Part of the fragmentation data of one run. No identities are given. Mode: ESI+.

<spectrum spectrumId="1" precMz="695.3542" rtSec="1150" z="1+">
<MZ>184.0667 194.9897 509.3455 510.4832 519.3539 520.4234 521.9437 523.2406 549.4620 551.4958 578.5181 597.5422 610.3960 614.7831 619.3706 632.4397 634.8877 637.4740 639.5979 649.3091 650.3362 651.3680 662.4706 663.4662 670.0346 676.7345 677.5245 678.4647</MZ>
<I>56 31 11 71 9 11 12 17 10 15 10 23 12 13 9 21 13 33 11 13 9 15 44 39 11 41 100 36</I>
</spectrum>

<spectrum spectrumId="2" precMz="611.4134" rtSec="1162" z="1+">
<MZ>100.1119 109.9758 133.0845 149.0441 151.0406 160.8903 221.0834 222.0842 223.0794 239.0945 266.9953 281.0508 282.0507 283.0471 285.0083 286.0068 287.0048 299.0598 300.0642 301.0562 344.9736 346.9702 355.0684 356.0681 357.0660 402.9818 417.0321 420.9908</MZ>
<I>14 4 4 24 5 4 36 8 15 13 5 14 6 14 20 12 19 17 7 12 4 6 56 32 100 12 10 8</I>
</spectrum>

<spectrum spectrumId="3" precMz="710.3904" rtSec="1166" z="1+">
<MZ>324.2622 465.4650 492.2488 524.3778 525.6212 537.3038 569.6313 578.1099 593.5447 608.5273 611.6375 612.5458 623.3342 629.6610 634.5380 637.4491 640.0155 647.6185 650.0266 651.2592 660.5342 665.4495 667.3281 669.3789 678.7191 691.7539 692.5096 693.5754</MZ>
<I>15 14 17 16 73 17 15 24 11 15 14 26 15 22 15 62 12 45 15 15 16 14 11 33 13 24 100 52</I>
</spectrum>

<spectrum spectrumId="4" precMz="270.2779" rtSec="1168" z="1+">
<MZ>125.1137 128.1411 141.0981 150.0915 152.1026 155.1330 158.1132 172.1317 182.0490 184.1178 193.1367 196.0096 206.2223 210.0802 211.1510 212.0843 225.2466 227.0248 228.2354 229.0117 234.2739 235.2026 238.2253 242.1778 252.1506 253.2656</MZ>
<I>1 2 1 1 1 1 100 1 1 1 1 1 2 2 3 2 5 1 5 2 4 3 1 2 64 20</I>
</spectrum>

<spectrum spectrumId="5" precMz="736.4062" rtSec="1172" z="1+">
<MZ>184.0743 185.0780 186.0398 303.2617 388.4346 451.3783 551.5834 575.8356 595.7007 598.2376 621.5723 637.3370 638.2971 640.9880 645.4369 648.5469 649.4438 673.6337 676.3615 678.3273 679.3201 680.5631 692.1134 692.7955 695.3871 717.8363 718.5387 719.4928</MZ>
<I>100 18 4 5 4 4 48 4 4 4 4 83 17 4 4 6 7 10 8 4 4 8 13 4 5 10 46 16</I>
</spectrum>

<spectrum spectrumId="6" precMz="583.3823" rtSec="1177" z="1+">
<MZ>147.1159 148.1195 163.1108 190.1642 219.1732 239.0452 240.0485 241.0503 296.1085 297.1165 337.0215 338.0258 339.0271 393.0847 394.0880 395.0896 415.0625 469.1051 470.1180 471.1205 525.1692 526.1805 527.1832</MZ>
<I>4 3 4 1 100 4 2 1 1 1 14 15 16 10 23 25 1 2 9 19 4 25 98</I>
</spectrum>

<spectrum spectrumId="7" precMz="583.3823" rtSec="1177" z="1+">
<MZ>203.1507 219.1341 219.9321 434.2455 454.0880 471.2314 510.4178 526.2611 527.2371 528.1102 538.3295</MZ>
<I>2 100 5 1 2 1 2 17 75 2 1</I>
</spectrum>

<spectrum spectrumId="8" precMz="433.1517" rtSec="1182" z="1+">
<MZ>127.1310 141.1837 159.0226 213.1898 215.0903 222.9804 243.2073 244.9388 269.1439 271.2401 275.0977 279.0767 289.1286 320.9570 322.8618 335.1593 369.2606 377.0819 378.0216 387.2458 415.4099</MZ>
<I>1 1 2 1 7 4 1 6 1 13 1 25 2 24 6 100 2 79 2 1 3</I>
</spectrum>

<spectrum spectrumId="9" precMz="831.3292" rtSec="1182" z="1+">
<MZ>116.9676 184.0722 195.0348 230.0614 302.8815 433.1938 451.0140 467.2757 526.1591 676.6547</MZ>
<I>40 36 100 5 5 5 5 5 8 5</I>
</spectrum>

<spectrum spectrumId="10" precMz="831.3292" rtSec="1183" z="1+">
<MZ>184.0225 194.9409 397.2010 401.3750 432.4453 511.4138 627.4128 645.5961 646.6663 659.3646 661.5766 674.2098 690.5360 715.1572 717.6359 732.6124 733.6033 743.5829 768.5339 771.8339 775.1488 786.4561 787.6754 790.8898 794.9220 812.6711 813.5837 822.4796</MZ>
<I>3 100 1 2 1 1 2 14 10 4 2 1 2 2 1 2 3 2 2 6 2 3 2 2 3 12 20 2</I>
</spectrum>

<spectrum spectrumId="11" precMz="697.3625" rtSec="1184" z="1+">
<MZ>355.3528 411.2856 477.2715 512.5374 537.3990 549.4935 551.6288 576.2488 577.6804 595.3510 599.5905 605.6776 616.5641 634.0938 635.8256 637.3062 638.2384 639.3622 641.3084 652.0646 655.4529 659.3696 661.3300 662.6418 665.5468 679.5298 680.3954 688.9009</MZ>
<I>2 2 3 12 2 2 2 2 2 2 12 2 3 2 2 100 14 3 4 6 2 13 4 3 3 15 4 2</I>
</spectrum>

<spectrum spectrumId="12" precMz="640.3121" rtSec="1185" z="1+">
<MZ>147.1138 152.0272 197.8348 241.0475 296.7995 335.2290 337.0204 338.0261 339.0271 340.0319 393.0869 394.0886 395.0895 396.0927 444.9292 446.8880 450.7552 452.5284 471.1211 472.1248 526.1770 527.1831 528.1860 582.2372 583.2461 584.2487 603.9435 640.3069</MZ>
<I>2 2 2 3 2 2 5 5 10 4 3 10 19 9 2 2 2 2 6 6 7 30 54 3 32 100 2 8</I>
</spectrum>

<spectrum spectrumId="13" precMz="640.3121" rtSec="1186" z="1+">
<MZ>526.2376 527.2377 528.2301 581.4062 582.3671 583.3087 584.2306 584.9169</MZ>
<I>1 3 2 1 18 100 71 4</I>
</spectrum>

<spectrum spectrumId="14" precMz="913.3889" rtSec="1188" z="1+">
<MZ>483.4085 495.3900 507.3570 549.3752 595.0341 601.5068 651.5172 659.3337 728.6228 794.3792 795.3867 807.0367 825.5197 826.6210 839.4216 845.2162 852.8876 853.5377 855.0629 861.3762 862.7174 866.1040 868.5577 877.7865 881.6587 895.2983 895.9869 896.6516</MZ>
<I>13 14 15 15 13 13 17 29 27 15 13 14 18 16 17 19 20 25 14 22 18 13 13 26 16 100 26 18</I>
</spectrum>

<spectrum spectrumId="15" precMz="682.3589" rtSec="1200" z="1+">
<MZ>393.0844 525.1765 581.2397 637.3019</MZ>
<I>3 18 100 45</I>
</spectrum>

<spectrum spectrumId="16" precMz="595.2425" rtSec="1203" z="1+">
<MZ>155.1723 184.1035 195.0693 238.2600 351.3441 380.1521 394.8336 407.4507 426.3550 461.3239 465.4140 488.2846 497.4728 505.5211 508.2791 520.6265 532.5232 534.9984 537.3702 539.1649 539.9957 549.5322 550.5190 551.5740 560.3677 564.8801 576.6427 577.4622</MZ>
<I>8 10 17 10 8 7 7 11 8 8 8 24 23 13 8 9 18 46 23 39 15 16 9 11 7 10 38 100</I>
</spectrum>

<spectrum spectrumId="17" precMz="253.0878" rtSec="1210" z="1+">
<MZ>81.1092 121.0840 123.1554 129.0443 137.0136 139.0367 141.0217 147.1396 150.9767 153.1836 163.1309 165.1752 168.9074 174.8744 177.0132 181.1011 189.1351 192.9559 195.0125 197.0995 207.1823 211.0088 212.0296 217.2025 221.0367 225.2290 235.1891 237.9023</MZ>
<I>1 2 4 2 5 1 4 3 4 2 1 1 5 3 5 2 3 14 36 11 11 59 5 22 1 1 100 1</I>
</spectrum>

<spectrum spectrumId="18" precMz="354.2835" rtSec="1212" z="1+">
<MZ>103.0709 174.1440 175.0977 211.0704 267.0942 295.2477 309.1797 318.2407 319.2784 336.3336 337.2532</MZ>
<I>100 2 74 1 4 1 5 2 4 16 38</I>
</spectrum>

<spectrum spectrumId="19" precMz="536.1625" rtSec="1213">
<MZ>100.1114 104.1065 147.0647 149.0442 167.0547 173.0799 184.0724 221.0834 223.0623 225.0421 239.0935 281.0500 297.0849 299.0605 320.9176 322.9112 326.9648 341.0163 344.9752 355.0672 358.8453 359.0269 415.0349 417.8549 451.8587 476.8685 494.8822 503.1049</MZ>
<I>2 7 4 48 10 2 12 12 9 3 5 76 1 100 2 1 3 11 15 2 1 16 57 5 2 11 1 9</I>
</spectrum>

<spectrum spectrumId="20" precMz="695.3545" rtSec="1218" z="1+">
<MZ>184.0229 233.1148 300.2902 360.3044 407.2273 445.8279 475.0086 510.4668 552.5805 561.4871 594.5486 597.4914 605.2966 618.8126 619.6312 621.4791 622.3623 631.6258 635.4440 637.4780 650.4326 660.6736 663.5073 673.3737 676.6787 677.5192 678.5723 686.7283</MZ>
<I>25 11 10 12 11 23 13 71 24 16 27 27 11 12 14 46 77 10 16 18 12 18 19 12 23 100 18 35</I>
</spectrum>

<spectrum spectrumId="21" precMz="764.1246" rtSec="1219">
<MZ>183.9725 185.0199 267.0910 465.4136 509.0530 537.4451 575.5540 577.5792 578.6743 579.6204 622.7307 623.6296 624.4352 634.4302 637.7750 643.5391 666.6757 677.4449 678.8146 683.4504 703.2635 704.0112 704.6735 706.5492 718.3875 722.1671 745.6650 746.5770</MZ>
<I>27 10 6 7 6 6 7 7 44 100 9 15 8 11 6 13 8 11 7 6 22 6 14 14 6 10 37 47</I>
</spectrum>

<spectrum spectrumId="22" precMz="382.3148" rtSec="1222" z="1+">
<MZ>93.1033 103.0215 161.0870 175.0692 177.1379 188.1458 193.1181 205.0999 221.1710 254.2681 262.1262 283.2087 289.2095 290.2603 291.1249 308.3316 310.2596 319.2417 322.2901 324.2598 336.3870 337.2279 338.3367 346.2518 356.9684 364.3739 365.3106 366.3513</MZ>
<I>3 100 5 77 5 3 5 3 3 4 5 6 11 38 5 7 5 11 16 3 9 49 5 9 5 94 26 3</I>
</spectrum>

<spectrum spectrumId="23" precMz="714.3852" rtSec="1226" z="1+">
<MZ>181.0251 245.0923 283.1080 283.2622 313.1184 339.1702 353.1855 369.1810 383.1972 501.1414 557.2035 613.2658 669.3282</MZ>
<I>4 3 5 3 12 2 1 54 2 2 31 98 100</I>
</spectrum>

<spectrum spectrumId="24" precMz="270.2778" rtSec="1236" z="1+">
<MZ>102.0325 138.1642 139.0659 140.1078 144.1682 154.1701 156.1589 158.1506 166.1324 182.1844 195.0808 200.1986 204.0137 206.0540 209.1963 210.1266 212.0567 213.2442 214.1480 216.1354 224.2674 225.1125 226.0754 234.2133 235.2366 242.2339 252.1689 253.1815</MZ>
<I>1 2 3 5 2 4 2 52 5 4 5 3 2 1 2 9 4 6 2 4 2 7 3 26 17 10 100 76</I>
</spectrum>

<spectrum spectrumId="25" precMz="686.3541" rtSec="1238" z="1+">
<MZ>184.0150 283.0993 341.0999 342.1125 343.1031 355.0510 356.0601 357.1274 371.0932 429.1373 430.0721 431.0879 432.0604 447.2693 545.5742 546.3950 587.5634 588.5893 605.5159 621.3058 623.4916 626.4965 628.5914 641.5947 650.3708 667.3481 668.4261 669.3774</MZ>
<I>10 5 15 5 13 23 7 8 6 59 52 100 6 5 13 21 5 9 7 6 17 5 9 7 6 12 15 79</I>
</spectrum>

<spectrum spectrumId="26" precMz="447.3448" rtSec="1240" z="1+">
<MZ>109.1355 137.0287 141.0544 149.0115 245.2428 287.9713 289.0941 289.7188 293.2497 307.2047 343.0655 353.8933 373.1983 384.1752 387.1051 388.1476 389.0678 391.1546 393.0965 402.1939 405.2689 411.0025 412.2338 417.3479 423.6633 429.2436 430.3911 431.1187</MZ>
<I>4 2 77 7 2 4 100 3 5 29 5 2 4 8 15 3 4 7 3 8 2 3 3 2 3 34 12 77</I>
</spectrum>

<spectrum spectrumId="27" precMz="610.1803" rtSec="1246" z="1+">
<MZ>149.0440 167.0546 184.0722 185.0762 186.0785 193.1213 221.0831 225.0426 239.0933 266.9969 268.9759 281.0498 285.0081 299.0602 326.9652 341.3041 344.9738 355.0681 359.0269 361.0941 373.0778 400.9832 415.0345 418.9935 425.3228 489.0538 553.2064 572.6749</MZ>
<I>17 3 48 9 1 5 29 2 15 4 2 15 32 19 1 1 6 100 1 2 2 11 10 6 3 1 1 1</I>
</spectrum>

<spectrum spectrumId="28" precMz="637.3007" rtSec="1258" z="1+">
<MZ>104.1064 147.1158 184.0722 239.0458 295.1078 337.0217 393.0842 469.1149 525.1767 581.2394 637.3019</MZ>
<I>2 2 4 1 1 7 17 5 44 100 11</I>
</spectrum>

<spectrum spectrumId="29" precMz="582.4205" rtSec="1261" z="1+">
<MZ>284.1550 301.2302 309.3109 397.1232 419.0476 433.0852 441.3896 450.2707 454.3008 461.3174 470.1760 483.4245 501.4993 519.4786 522.4937 523.4950 524.4664 525.2900 526.2347 527.1965 531.3464 537.4289 538.3907 547.4649 552.1760 564.4166 565.5963 573.5977</MZ>
<I>2 2 2 3 1 3 5 2 2 1 2 2 9 14 3 3 58 14 100 4 2 19 3 4 5 31 20 2</I>
</spectrum>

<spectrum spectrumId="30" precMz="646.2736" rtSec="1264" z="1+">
<MZ>225.9412 288.9561 305.9216 313.1798 344.0524 346.0658 461.4256 485.4159 505.3941 506.3508 507.4529 525.0790 528.5100 542.3674 544.4421 548.4316 556.2847 569.2795 585.7183 586.4526 587.4005 602.4714 611.4017 616.2885 628.3525 629.3520 636.9966 637.6865</MZ>
<I>77 9 30 3 7 12 4 4 11 100 7 8 5 3 9 7 4 4 4 7 8 57 7 4 100 17 22 25</I>
</spectrum>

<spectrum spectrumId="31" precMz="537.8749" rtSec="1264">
<MZ>104.1065 149.0441 150.0425 167.0545 184.0722 185.1274 198.0883 263.8997 281.0497 282.0501 283.0468 299.0603 300.0610 301.0571 304.9029 322.9128 344.9745 346.9724 360.8369 391.3661 394.8433 416.0346 417.0335 419.8501 435.8457 453.8565 478.2894 478.8632</MZ>
<I>50 23 4 6 100 6 4 11 17 12 9 28 20 13 16 25 5 7 18 5 5 6 8 66 5 4 9 25</I>
</spectrum>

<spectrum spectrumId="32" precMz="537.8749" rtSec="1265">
<MZ>184.0904 258.2289 272.0899 281.0665 282.1190 283.0277 299.2274 327.2368 343.1071 353.3770 391.4757 416.0869 420.0666 475.3938 477.5207 478.3217 479.3398 481.2958 482.3841 492.5022 493.4655 494.4272 503.2672 504.1857 505.1400 519.6764 520.3111 521.1739</MZ>
<I>16 1 4 16 19 14 3 2 2 2 4 2 1 3 4 12 7 2 1 2 6 1 3 29 41 37 96 100</I>
</spectrum>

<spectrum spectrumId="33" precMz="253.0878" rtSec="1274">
<MZ>95.1201 100.1144 109.0751 121.0629 125.1370 137.1666 141.0081 147.1020 151.1012 153.1371 155.0667 168.9771 175.0629 177.0606 183.2276 190.0814 193.0394 194.8878 197.1229 207.1758 211.0392 211.8483 217.2445 221.2824 225.1971 234.0913 235.1673 236.2157</MZ>
<I>4 1 2 3 4 9 1 2 2 3 1 10 5 8 2 1 14 35 4 5 57 4 15 2 7 2 100 3</I>
</spectrum>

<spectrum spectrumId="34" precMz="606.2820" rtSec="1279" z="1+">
<MZ>184.0127 243.0820 249.9870 262.9038 265.2473 266.1163 267.3151 268.1271 293.1321 294.0773 321.1484 321.9762 323.9778 364.2234 465.3890 516.2558 525.4113 529.3297 531.2894 532.3244 533.3009 543.3682 545.1850 546.3892 548.3572 561.4525 588.3074 589.3997</MZ>
<I>2 2 3 2 6 4 4 2 2 3 2 50 4 7 4 17 2 4 2 4 3 1 5 14 4 3 100 4</I>
</spectrum>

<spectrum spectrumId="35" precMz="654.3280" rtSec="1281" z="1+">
<MZ>184.1005 369.3426 371.2186 397.1539 425.2796 453.2480 467.4793 469.3798 524.5265 537.2990 546.4310 550.9262 553.4753 556.4521 573.5049 590.5989 591.5215 593.9621 594.6335 596.6132 598.3951 609.5948 610.7149 618.5727 619.6368 636.3460 637.3166 638.0074</MZ>
<I>1 2 1 2 2 2 2 12 2 2 5 3 1 2 8 2 8 3 2 4 2 10 1 2 2 14 100 9</I>
</spectrum>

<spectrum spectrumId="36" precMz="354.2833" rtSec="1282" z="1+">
<MZ>103.0520 109.1095 123.0926 125.1394 151.1360 175.0843 191.2039 192.1264 267.0652 276.3084 294.3072 309.2415 313.1601 319.3033 336.3194 337.2513</MZ>
<I>100 2 2 2 2 77 1 1 2 1 2 4 2 2 13 42</I>
</spectrum>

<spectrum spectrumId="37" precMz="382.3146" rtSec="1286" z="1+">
<MZ>103.0351 119.0406 172.1740 175.0370 185.0832 209.0315 226.2293 227.1557 245.0896 251.1148 267.2643 277.2496 283.2358 289.2125 294.2978 308.2576 318.3188 319.1596 324.1499 326.2205 336.2958 337.3384 338.1140 339.1680 346.3539 347.3181 364.2857 365.3485</MZ>
<I>100 4 2 51 4 2 2 2 3 3 3 3 2 5 2 2 2 3 5 2 3 28 2 2 2 4 60 12</I>
</spectrum>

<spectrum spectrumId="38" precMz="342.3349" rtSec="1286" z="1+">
<MZ>283.2619 342.3345</MZ>
<I>100 55</I>
</spectrum>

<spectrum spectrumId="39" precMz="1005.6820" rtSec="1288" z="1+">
<MZ>369.0919 399.8767 524.3553 546.2128 550.6030 629.5244 632.0869 636.4137 673.2472 677.2809 691.4304 693.9037 803.2540 818.4637 848.3820 864.9496 873.9436 880.8518 901.2563 902.2001 904.3911 918.6224 919.6466 927.8613 942.9337 961.9994 974.1564 987.8008</MZ>
<I>13 20 13 16 13 20 14 14 14 16 19 14 20 16 14 17 12 15 26 37 13 29 23 17 15 21 19 100</I>
</spectrum>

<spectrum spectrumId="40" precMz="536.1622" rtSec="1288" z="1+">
<MZ>100.1116 104.1065 147.0647 149.0441 167.0546 184.0721 221.0831 223.0622 225.0419 227.1764 239.0932 281.0497 283.0290 299.0602 320.9180 322.9124 326.9644 341.0158 344.9745 355.0679 358.8427 359.0267 398.9996 415.0346 417.8549 476.8672 503.1064 506.3600</MZ>
<I>2 9 3 57 13 13 11 9 5 1 4 70 2 100 3 2 6 11 27 2 2 12 1 36 10 7 1 1</I>
</spectrum>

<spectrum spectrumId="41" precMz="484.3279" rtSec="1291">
<MZ>227.2237 341.3192 342.2972 343.3113 403.4037 421.3230 422.3314 423.2739 424.2676 428.2716 439.3168 464.4349 466.3251 467.3346</MZ>
<I>1 5 6 18 1 9 1 3 1 1 15 5 100 7</I>
</spectrum>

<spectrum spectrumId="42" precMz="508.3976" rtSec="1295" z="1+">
<MZ>100.1120 104.1066 109.1052 110.1003 124.9992 128.1384 163.0150 164.0187 178.0491 181.0255 184.0721 185.0754 221.0006 251.8615 312.2910 358.0143 447.2882 448.2880 449.2911</MZ>
<I>4 66 4 4 27 4 25 7 3 15 37 4 4 3 5 4 11 100 69</I>
</spectrum>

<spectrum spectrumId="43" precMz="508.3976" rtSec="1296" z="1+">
<MZ>141.1221 166.9843 289.0874 305.0719 307.1451 367.3426 421.3603 445.3237 447.3181 448.3467 449.3455 462.5010 463.3549 490.4095 491.4193</MZ>
<I>1 1 1 2 26 7 1 100 1 10 3 2 33 5 1</I>
</spectrum>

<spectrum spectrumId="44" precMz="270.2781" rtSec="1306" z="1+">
<MZ>109.1133 130.1213 142.1593 146.1007 155.9147 157.1200 158.1525 161.1145 165.1016 195.0944 196.1313 207.1465 210.1488 211.2247 212.1627 222.1441 224.2318 225.1720 227.1906 228.0433 229.1396 234.2243 235.2827 239.1704 242.2327 252.1985 253.1699 253.9507</MZ>
<I>4 1 1 1 1 2 16 1 3 2 3 2 5 3 1 1 6 6 2 2 2 15 4 1 4 100 35 1</I>
</spectrum>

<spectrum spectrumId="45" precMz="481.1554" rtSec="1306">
<MZ>95.0852 99.0259 100.1112 104.1063 112.9993 117.0362 128.9762 147.0197 159.0197 181.0072 184.0720 193.0070 211.0174 215.0817 229.0280 240.0989 274.9888 407.0844 425.0865 463.1426 481.1541</MZ>
<I>1 23 1 5 10 5 12 3 8 7 11 1 100 13 75 1 35 1 1 2 2</I>
</spectrum>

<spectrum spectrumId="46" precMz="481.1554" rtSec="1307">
<MZ>113.0642 180.9495 184.0812 211.0749 228.9868 229.8958 239.0639 274.9652 275.8601 309.0435 351.2915 369.2321 382.3808 383.3795 387.2109 418.3694 421.2776 423.2632 424.4891 425.1057 427.3426 435.4374 436.3535 445.2108 449.3932 462.4895 463.3646 464.2400</MZ>
<I>2 2 5 26 59 1 1 100 2 11 2 11 2 3 4 7 6 2 3 83 1 8 10 5 1 8 20 4</I>
</spectrum>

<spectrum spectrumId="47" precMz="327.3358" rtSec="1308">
<MZ>95.0848 97.1003 98.9837 109.1010 123.1157 125.1318 153.0681 164.9201 174.9911 233.0333 243.0020 250.9999 253.2186 285.0503</MZ>
<I>3 2 100 4 3 2 2 3 26 3 6 2 2 4</I>
</spectrum>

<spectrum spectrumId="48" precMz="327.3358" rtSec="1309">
<MZ>98.8910 137.0638 155.0481 169.0606 171.1078 175.0268 195.1736 197.1104 215.1135 225.2219 235.1357 237.1544 239.3043 243.0493 249.3059 250.9562 252.1133 253.2547 265.2419 267.2080 268.0131 282.1739 283.0616 285.1321 291.2327 295.2097 309.2945 310.2430</MZ>
<I>1 2 1 2 1 7 2 3 2 2 1 1 1 1 1 100 3 12 1 13 2 4 3 6 3 3 25 7</I>
</spectrum>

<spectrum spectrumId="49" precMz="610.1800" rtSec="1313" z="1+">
<MZ>100.1118 147.0651 149.0442 167.0546 184.0724 185.0756 221.0832 225.0422 239.0936 266.9980 281.0498 283.2628 285.0083 299.0604 326.9652 339.0395 344.9739 355.0683 373.0734 400.9836 415.0351 418.9937 425.3279 489.0511</MZ>
<I>3 1 18 3 20 3 28 2 14 5 17 2 35 21 2 1 6 100 1 12 9 7 2 1</I>
</spectrum>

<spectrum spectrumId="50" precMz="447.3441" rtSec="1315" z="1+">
<MZ>125.0098 141.0288 149.0529 162.9507 225.1889 287.1856 289.0569 307.0917 311.2758 313.2989 335.1638 343.0721 383.4055 384.2401 386.7591 387.3727 388.1250 389.3449 391.2169 402.2141 403.2121 411.4073 417.4408 428.6877 429.3603 430.2850 431.0899 438.9576</MZ>
<I>2 67 6 3 2 5 100 38 4 5 3 3 2 15 4 6 2 7 4 13 10 4 4 3 34 11 91 3</I>
</spectrum>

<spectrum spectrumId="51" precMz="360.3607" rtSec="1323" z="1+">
<MZ>119.1093 157.0539 161.1037 169.1559 179.0051 219.1443 240.2730 268.3039 269.3127 279.1858 283.2296 286.2581 289.1033 297.1696 298.2527 300.0145 300.9047 302.1998 314.2137 315.2155 316.3418 318.1521 319.1911 324.2625 325.2650 329.9388 342.2552 343.2495</MZ>
<I>7 5 6 8 6 4 7 57 7 4 4 6 4 77 8 9 9 8 6 100 5 6 14 5 11 4 64 46</I>
</spectrum>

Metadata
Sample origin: Mus musculus
MS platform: LTQ Orbitrap Velos Pro
Material: lung
Time: 7 days
Treatment: mock inoculation (PBS)
Method: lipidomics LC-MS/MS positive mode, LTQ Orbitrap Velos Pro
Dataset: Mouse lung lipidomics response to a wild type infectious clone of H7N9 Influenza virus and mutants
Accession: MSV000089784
